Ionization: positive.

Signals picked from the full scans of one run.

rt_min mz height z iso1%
16.54 369.320 6.1e1 - -
16.54 402.295 5.5e1 - -
16.54 371.288 4.9e1 - -
16.54 499.517 4.5e1 - -
16.54 382.335 4.3e1 - -
16.55 624.205 1.6e2 - -
16.55 379.310 1.5e2 - -
16.55 531.454 1.5e2 - -
16.55 617.473 1.4e2 - -
16.55 661.501 1.3e2 - -
16.55 671.580 1.3e2 - -
16.55 502.427 1.2e2 - -
16.55 665.553 8.3e1 - -
16.56 595.597 1.5e2 - -
16.56 610.625 1.5e2 - -
16.56 410.356 1.4e2 - -
16.56 625.203 1.1e2 - -
16.56 699.599 9.8e1 - -
16.56 483.461 9.0e1 - -
16.56 704.710 8.6e1 - -
16.56 426.405 6.8e1 - -
16.56 427.399 6.6e1 - -
16.56 472.388 6.1e1 - -
16.56 703.678 5.4e1 - -
16.56 291.259 5.3e1 - -
16.56 338.344 4.7e1 - -
16.56 920.704 4.6e1 - -
16.56 500.516 4.2e1 - -
16.57 530.461 1.5e2 - -
16.57 624.633 1.3e2 - -
16.57 599.510 1.3e2 - -
16.57 643.563 1.1e2 - -
16.57 633.615 1.0e2 - -
16.57 641.552 9.7e1 - -
16.57 462.406 9.5e1 - -
16.57 654.214 5.2e1 - -
16.57 922.733 4.3e1 - -
16.57 487.392 1.5e2 - -
16.57 572.516 1.4e2 - -
16.57 682.620 1.1e2 - -
16.57 702.191 9.8e1 - -
16.57 684.197 6.8e1 - -
16.57 793.581 6.2e1 - -
16.57 701.200 5.8e1 - -
16.58 465.415 1.5e2 - -
16.58 477.420 1.2e2 - -
16.58 367.310 9.3e1 - -
16.58 702.678 8.2e1 - -
16.58 349.301 5.0e1 - -
16.58 627.200 4.1e1 - -
16.58 413.388 3.8e1 - -
16.59 664.666 1.5e2 1 46
16.59 490.427 1.3e2 - -
16.59 555.564 9.7e1 - -
16.59 669.572 9.2e1 - -
16.59 380.323 8.7e1 - -
16.59 649.654 8.2e1 - -
16.59 716.694 7.6e1 - -
16.59 625.650 7.0e1 - -
16.59 345.251 7.0e1 - -
16.59 679.689 6.4e1 - -
16.59 720.714 5.8e1 - -
16.59 716.557 5.7e1 - -
16.60 610.617 1.7e2 - -
16.60 581.579 1.6e2 - -
16.60 526.535 1.5e2 - -
16.60 448.378 9.4e1 - -
16.60 595.490 7.9e1 - -
16.60 718.710 7.0e1 - -
16.60 542.566 6.3e1 - -
16.60 368.316 4.8e1 - -
16.61 445.329 1.5e2 - -
16.61 623.621 1.4e2 - -
16.61 621.608 1.4e2 - -
16.61 424.376 1.3e2 - -
16.61 685.583 1.3e2 - -
16.61 627.531 1.1e2 - -
16.61 647.629 9.6e1 - -
16.61 539.443 9.5e1 - -
16.61 616.466 8.7e1 - -
16.61 706.719 5.7e1 - -
16.62 589.534 1.7e2 - -
16.62 644.601 1.7e2 - -
16.62 662.651 1.5e2 - -
16.62 544.486 1.4e2 - -
16.62 651.651 1.0e2 - -
16.62 625.525 1.0e2 - -
16.62 675.533 6.2e1 - -
16.62 774.291 5.5e1 - -
16.63 676.661 1.5e2 - -
16.63 501.407 1.2e2 - -
16.63 419.362 9.9e1 - -
16.63 273.172 7.8e1 - -
16.63 408.361 7.1e1 - -
16.63 652.568 6.8e1 - -
16.63 716.546 6.6e1 - -
16.63 449.386 1.3e2 - -
16.63 397.341 9.5e1 - -
16.63 460.385 7.2e1 - -
16.63 747.565 5.9e1 - -
